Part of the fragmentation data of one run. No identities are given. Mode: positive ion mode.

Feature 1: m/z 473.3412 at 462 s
473.3460 100
193.1274 7
205.1664 5
331.2157 4

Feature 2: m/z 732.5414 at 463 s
732.5468 100
729.4684 18
133.0849 13
547.3246 10
728.4651 10
561.8356 10
177.1139 8
548.3397 8
562.8334 7
169.1258 7
554.8362 6
562.3464 6
389.2676 6
715.5209 6
360.1503 6
564.3307 5
730.4692 5
441.3438 5

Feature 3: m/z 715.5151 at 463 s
547.3343 100
548.3333 31
133.0860 15
177.1106 14
441.2704 12
338.1696 12
712.4830 11
353.2201 11
279.1318 11
265.1622 11
549.3364 11
184.0710 11
675.3999 11
375.2520 10
183.1516 9
145.1017 9
546.8522 9
126.0548 8

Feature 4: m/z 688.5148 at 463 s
688.5223 100
503.3077 41
685.4399 41
684.4305 26
686.4454 23
133.0844 18
504.3079 11
470.2595 8
577.3602 7
177.1134 7
471.2570 7
309.1758 7
375.2444 7
650.3339 6
459.2754 6
111.0888 6
671.5002 6
686.3526 6

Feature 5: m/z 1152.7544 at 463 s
1152.7590 100
412.2843 18
1108.6649 15
1109.6758 15
1122.6881 10
1092.6858 10
1110.6670 8
724.9263 7
787.4797 7
1123.6875 7
1148.6460 7
957.5755 7
1106.6948 6
579.2711 6
186.1115 6
409.2881 6
605.3700 6
1093.6997 6

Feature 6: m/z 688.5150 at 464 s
688.5214 100
503.3052 37
685.4348 23
133.0864 15
684.4380 14
177.1099 12
504.3076 9
671.4910 8
470.2498 7
686.5242 7
607.3663 6
191.1042 6
686.4410 5
471.2520 5
497.3264 5
379.2365 5
451.3266 5
476.2824 5

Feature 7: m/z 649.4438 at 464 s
649.4500 100
428.8403 1
227.1059 1
133.0862 1
355.2163 1
647.3901 1
311.2993 1
558.1818 1
459.2764 1
599.8854 1
635.9034 1
244.1695 1
439.2988 1

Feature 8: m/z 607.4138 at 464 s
605.4229 100
607.4193 76
335.1217 4
603.6932 3
467.3014 3
297.1574 3
325.1062 3
493.7226 3
568.3252 3
437.2396 3
561.8507 2

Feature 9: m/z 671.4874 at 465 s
503.3055 100
133.0848 35
504.3100 34
177.1092 21
505.3050 15
137.0919 12
197.1249 10
503.8943 9
221.1403 9
415.2512 8
477.3285 8
181.1179 8
299.1801 8
671.4936 8
669.3950 7
193.1153 7
195.1390 7
371.2352 7

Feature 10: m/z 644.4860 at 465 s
644.4930 100
641.4132 82
459.2798 47
642.4149 27
133.0871 21
460.2774 20
137.0956 17
640.4055 17
451.3193 15
221.1571 12
100.1139 11
247.1679 10
191.1066 10
341.2465 10
195.1335 9
627.4775 9
241.1526 9
235.1658 9

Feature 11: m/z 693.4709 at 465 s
693.4775 100
689.5069 1
504.3047 1
690.5250 1
691.5261 1
557.8483 1
167.1065 1
585.8349 1
632.2931 1
691.3856 1
561.8558 1
513.3691 1
483.3423 1
470.2650 1
530.3782 1
169.1191 1
636.0408 1

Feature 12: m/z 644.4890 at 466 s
644.4944 100
459.2829 37
641.4129 27
133.0832 19
460.2844 19
642.4177 11
459.3434 11
305.2097 10
195.1390 10
169.1223 9
137.0978 9
225.1649 8
627.4685 8
640.4095 8
461.2780 8
483.3458 8
251.0445 8
628.4767 8

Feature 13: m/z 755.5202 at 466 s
755.5261 100
562.8316 4
753.5067 3
554.8328 3
135.0800 3
283.2003 3
289.6899 3
543.7432 3
555.8401 2
649.4451 2
725.5176 2
200.1297 2
561.8526 2
562.3582 2
390.2769 2
709.4445 2

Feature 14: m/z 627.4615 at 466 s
459.2787 100
460.2815 30
133.0851 21
221.1418 11
397.2444 10
441.2634 10
177.1123 9
283.1706 9
302.1771 9
415.2545 8
517.3495 8
155.1101 7
169.0868 7
353.2170 7
125.0963 6
454.7513 6
175.0989 6
176.1547 6

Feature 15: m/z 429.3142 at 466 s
429.3189 100
261.1278 9
370.2486 8
369.2361 7
424.6825 6
133.1040 6
159.1167 4
266.1654 4
413.2967 4

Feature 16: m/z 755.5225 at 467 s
755.5270 100
725.5180 4
561.8538 4
753.4908 2
752.5158 2
501.2638 1
458.2655 1
363.7243 1
209.0876 1
350.1753 1
510.3599 1
163.1120 1
752.4787 1
169.1222 1
562.3319 1
722.4985 1
554.8340 1
653.4581 1

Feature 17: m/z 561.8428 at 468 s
561.8461 100
168.1043 3
371.2335 3
406.7574 3
412.2803 3
407.2531 3
186.1118 2
548.3425 2
409.2811 2
483.2878 2
169.1041 2
385.2308 2
413.2841 2
371.7372 2
282.1858 2
140.1051 2
392.1923 2
547.8398 2

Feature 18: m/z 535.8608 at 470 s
371.2265 100
535.8638 98
227.1736 85
168.1020 59
479.3207 53
142.0849 52
114.0918 46
211.1438 34
183.1518 27
128.1053 27
479.8260 25
177.1102 25
156.1014 23
296.1981 21
197.1266 21
229.1876 21
133.0848 18
338.2451 17

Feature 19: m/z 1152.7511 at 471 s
1152.7556 100
1122.6758 9
929.5776 9
1110.6753 7
1123.6837 7
1109.6866 7
830.5005 6
413.2945 6
1092.7299 5
617.3788 4
413.2674 4
324.2318 4
1150.7363 4
412.2657 4
441.2849 4
607.4251 4
296.2013 4
1108.6664 4

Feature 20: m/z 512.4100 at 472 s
327.2015 100
512.4124 40
509.3336 17
510.3383 12
133.0841 12
328.2046 9
177.1124 8
495.3923 7
191.1048 5
309.1939 5
328.0425 5
156.1969 4
262.1979 4
143.8633 4
143.0153 4
301.2062 4
496.3871 4
154.0838 4

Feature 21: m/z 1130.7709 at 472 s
412.2819 100
749.5203 29
413.2832 28
606.4218 27
186.1112 22
1130.7760 17
607.4224 16
585.3680 15
750.5177 14
414.2835 12
933.6431 11
584.8665 11
719.5040 11
299.1988 10
720.5056 10
585.8667 9
820.5635 9
156.1019 8

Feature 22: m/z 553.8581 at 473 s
551.3550 100
553.8613 45
371.2254 9
168.1003 7
414.7484 5
406.7521 4
543.3777 4
133.0823 4
542.8680 3
400.2572 3
177.1097 3
140.1088 3
470.8099 3
431.2657 3
543.8914 3
552.2722 3
338.2460 3
490.3185 3

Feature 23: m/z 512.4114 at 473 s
327.2024 100
512.4136 62
328.2038 16
177.1114 16
509.3320 14
495.3862 12
133.0859 8
239.1574 6
221.1362 6
510.3365 6
283.1768 5
229.0853 5
349.1811 4
131.0805 4
496.3903 3

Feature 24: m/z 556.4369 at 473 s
554.8420 100
554.3629 84
553.8604 73
371.2267 41
556.4434 34
168.1020 22
497.8287 15
490.3096 13
440.7807 12
227.1741 12
497.3181 10
490.8145 10
133.0833 9
454.7972 9
518.3351 9
373.2334 8
140.1050 8
199.1825 8

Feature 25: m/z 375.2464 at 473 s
375.2490 100
358.3106 29
359.3087 6
105.0684 5
153.0905 5
360.3060 5
218.1363 5
116.0673 4

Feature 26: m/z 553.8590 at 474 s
551.3538 100
553.8625 82
552.3560 42
168.1006 17
543.3695 7
552.2662 7
497.3221 6
551.2638 5
225.1539 5
140.1051 5
542.8685 5
114.0891 4
409.2751 4
298.2070 4
490.3172 4
329.7077 4
505.8112 4
513.8108 4

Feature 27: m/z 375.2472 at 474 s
375.2496 100
358.3093 31
105.0684 12
359.3147 11
190.1262 7
148.0769 6
262.1496 6
283.2648 6
373.1600 4

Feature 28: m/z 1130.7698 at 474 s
412.2803 100
413.2841 31
606.4237 28
186.1103 27
749.5131 26
584.8668 21
607.4203 18
1130.7786 17
750.5161 17
719.5013 17
525.3617 14
934.6354 13
585.3642 13
933.6332 10
299.1946 10
585.8647 10
720.5084 7
156.1014 7

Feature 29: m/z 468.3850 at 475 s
283.1755 100
284.1769 31
465.3100 17
177.1140 12
285.1764 12
451.3712 9
399.1268 8
468.3901 8
237.2297 7
341.3588 7
195.1445 7
168.1003 7
177.1565 7
286.1901 7
466.3184 7
141.0555 7
452.3679 6
466.2393 5

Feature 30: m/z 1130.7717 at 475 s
412.2809 100
606.4213 43
749.5187 40
186.1109 39
413.2819 30
607.4238 27
719.5074 23
585.3627 19
750.5182 17
933.6338 16
1130.7831 14
585.8740 13
584.8650 11
561.8537 11
414.2886 9
338.2432 8
562.3386 7
409.2766 7

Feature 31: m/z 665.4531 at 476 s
665.4603 100
663.4211 10
133.0902 7
138.8412 5
495.3105 5
442.1253 5
663.4678 5
145.0586 5
145.1041 5
228.0661 5
663.8879 5
662.4819 4
554.8882 4
325.1980 4
383.2359 3

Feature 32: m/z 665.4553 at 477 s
665.4617 100
499.3238 3
663.4589 3
441.2863 2
277.1321 2
513.8412 2
511.8325 2
278.2058 2
556.8536 2
270.2458 1
507.5714 1
163.0718 1
137.1126 1
251.1413 1
227.1214 1
500.3329 1
143.0831 1
311.1854 1

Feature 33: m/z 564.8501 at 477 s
561.8474 100
562.3491 78
562.8491 33
563.3488 21
412.2809 16
186.1121 11
168.1011 11
564.8576 9
413.2848 7
211.1449 4
156.0987 4
338.2432 4
281.1858 3
318.2357 3
371.2336 3
296.1923 3
372.2270 3
158.1168 3

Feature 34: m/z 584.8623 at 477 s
584.8686 100
534.8420 20
535.3395 16
365.7293 15
582.2489 13
582.8980 12
537.3300 9
169.1181 8
393.7460 8
366.2153 7
120.0783 7
501.2421 7
492.3366 7
380.2330 7
384.7176 7
323.6953 7
535.8552 7
536.3290 6

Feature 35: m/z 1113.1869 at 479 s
1108.7269 100
1109.7288 62
570.8335 24
1110.7296 19
571.3337 17
569.8300 14
1107.7249 14
571.8326 12
570.3347 12
572.3273 8
572.8361 4
569.3385 4
1113.1876 3
568.8237 3
573.3450 2
291.1919 2
576.8670 2
972.6189 2

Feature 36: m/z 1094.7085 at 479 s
1084.7383 100
553.8593 58
1094.7141 48
554.3582 36
554.8552 30
561.8461 28
1092.7098 27
676.4622 23
549.3371 22
563.3839 20
555.8549 18
451.3272 17
409.2840 16
562.3484 14
225.1587 13
168.1006 11
156.1001 11
312.2311 10

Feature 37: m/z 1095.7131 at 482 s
1084.7371 100
1085.7430 35
554.3574 27
553.8588 21
676.4587 16
1092.7247 12
555.3581 11
561.8455 11
554.8610 8
1095.7266 8
1093.7150 7
451.3253 6
563.3699 5
789.5391 4
858.5693 4
548.8352 3
749.5114 3
635.4495 3

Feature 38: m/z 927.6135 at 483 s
927.6215 100
561.8391 11
923.6807 8
552.2612 8
562.8483 7
133.0848 6
924.6466 6

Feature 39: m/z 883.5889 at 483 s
883.5972 100
562.3381 19
561.8428 10
554.7994 8
570.3161 8
227.1740 7
562.8612 6
879.6494 5

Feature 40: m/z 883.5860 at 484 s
883.5961 100
562.3384 10
561.8543 9
127.0750 7
555.3757 6
880.6536 5
542.8583 5
571.8467 4
227.0814 4
173.0918 4
562.8712 4
849.6035 4

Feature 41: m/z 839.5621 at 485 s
839.5684 100
683.4267 21
100.1125 17
568.8495 14
326.1851 13
454.2799 12
683.9307 11
260.1645 9
326.6874 8
585.3569 7
449.2903 6
441.3107 6
177.0930 6
184.0843 6
317.6653 6
167.1039 5
441.7655 5
442.3112 5

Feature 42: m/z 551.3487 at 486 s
497.3227 100
551.3567 87
168.0978 62
227.1752 59
490.3098 45
211.1445 43
543.3665 43
542.8764 37
497.8203 32
342.2156 31
114.0967 30
544.3832 30
199.1429 30
549.3362 29
548.8362 28
143.0891 27
237.1562 27
338.2452 25

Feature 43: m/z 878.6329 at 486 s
878.6449 100
562.3522 60
561.8448 58
875.6115 45
133.0849 41
177.1142 33
554.8740 31
281.1856 29
562.8511 23
227.0825 19
168.1040 18

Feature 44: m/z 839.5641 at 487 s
839.5681 100
495.7923 9
683.4266 7
568.8657 5
454.7752 5
585.3644 5
438.2600 5
475.3107 5
568.3367 4
132.1010 4
326.1815 4
381.2493 3
835.6442 3
519.3064 3
198.1091 3
310.1880 3
326.6876 3
771.9684 3

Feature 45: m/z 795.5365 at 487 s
795.5411 100
561.8412 7

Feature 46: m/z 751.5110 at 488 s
751.5182 100
281.2028 7
169.1026 7
748.5748 6
749.4620 5
562.3469 5

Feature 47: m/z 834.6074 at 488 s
834.6081 100
683.9340 33
683.4344 25
133.0851 21
568.3485 21
486.3000 21
454.7816 20
221.1521 17
326.1834 17
131.0562 16
441.3001 16
645.3836 16
101.1189 16
831.5799 16
100.1194 16
260.1564 15
495.7890 15
311.1950 13

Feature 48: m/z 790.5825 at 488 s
790.5871 100
591.3606 26
640.4366 20
786.4908 14
177.1028 12
787.4947 12
561.8499 11

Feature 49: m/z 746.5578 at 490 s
746.5616 100
177.1109 30
547.3277 15
562.3621 11
155.1104 10
222.1594 9
548.3344 9
562.8533 9
561.8442 8
744.4030 7

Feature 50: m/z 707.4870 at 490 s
707.4910 100
155.1051 8
467.3315 7
703.5477 5
61.9624 5
133.0909 5
221.1511 4
251.0823 4
498.3268 4
314.2132 4
704.5425 4
561.8470 3
279.1990 3
705.4193 3

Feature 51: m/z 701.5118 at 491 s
137.0964 100
145.1016 31
541.3813 29
698.4471 27
477.3358 25
111.0812 23
509.3640 22
215.1431 21
221.1568 20
169.1037 19
195.1377 17
699.4706 17
189.1269 15
171.1140 15
573.4329 14
389.2697 14
201.1693 13
510.3662 12

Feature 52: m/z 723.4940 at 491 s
723.5007 100
655.3494 4
310.1391 4
639.3970 4
247.1805 4
172.0845 4
557.3564 3
571.3312 3
555.3677 3
720.5127 3
547.3354 3
541.3146 2

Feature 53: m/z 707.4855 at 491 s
707.4898 100
679.4351 5
169.1166 5
704.5486 4
177.1249 4
562.3596 3
256.0927 3
186.1355 3
497.3118 2

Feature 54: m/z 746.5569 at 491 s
746.5630 100
547.3386 15
133.0829 13
721.4190 13
571.8329 13
562.3514 12
570.8364 12
742.4838 11
548.3303 11
210.1300 9
177.1147 8
441.3004 8
743.4783 6

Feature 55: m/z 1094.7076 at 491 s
1084.7330 100
1094.7214 55
553.8600 49
548.8350 44
554.8553 41
554.3577 39
561.8427 37
409.2784 30
562.8460 29
676.4619 23
562.3503 21
549.3402 19
563.3730 18
283.2007 17
555.3624 17
338.2400 16
281.1845 16
227.1753 14

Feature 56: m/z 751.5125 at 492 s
751.5182 100
747.5619 5
748.5714 2
562.8544 2
472.8042 2
652.4225 1
173.0566 1
554.3318 1
724.1990 1
562.3419 1
561.8524 1
749.2876 1
570.8277 1
195.1366 1
412.2888 1
749.4123 1

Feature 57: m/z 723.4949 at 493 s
723.4996 100
721.4688 12
366.2021 9
696.4410 8
267.1618 8
382.7270 7
148.1168 7
208.1658 6
171.1441 6
707.7341 6
211.1339 6
657.4363 5
554.3521 4
653.4302 4
720.5253 4

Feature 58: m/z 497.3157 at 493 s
497.3210 100
395.2251 13
495.3498 12
254.1443 9
395.7292 8
494.2999 7
494.8207 7
359.2041 6
210.1162 6
406.2459 6
232.1270 6
376.1812 6
463.3381 6
276.1564 5
277.0925 5
404.7297 5
351.0137 5
240.1184 5

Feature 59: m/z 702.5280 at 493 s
702.5369 100
503.3051 36
133.0875 29
293.1890 18
509.3593 17
137.0917 15
163.1118 15
169.1205 15
155.1089 14
221.1329 14
271.2014 14
305.2187 13
214.1314 12
581.3724 11
189.1276 11
156.1102 11
195.1342 11
699.3742 11

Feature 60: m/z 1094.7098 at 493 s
1094.7169 100
1084.7424 48
561.8459 38
409.2808 34
553.8559 33
283.1997 26
690.4775 24
156.1034 23
562.3439 23
182.1170 22
548.8353 20
676.4686 18
1092.7072 18
555.8430 17
157.1058 16
296.1985 16
554.3578 16
168.1020 14

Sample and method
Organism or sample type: Cyanobacteria
Acquired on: maXis
Preparation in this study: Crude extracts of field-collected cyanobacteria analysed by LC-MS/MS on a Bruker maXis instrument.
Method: maXis LC-MS/MS
Material: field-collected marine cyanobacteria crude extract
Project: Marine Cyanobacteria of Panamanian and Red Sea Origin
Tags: cyanobacteria
Accession: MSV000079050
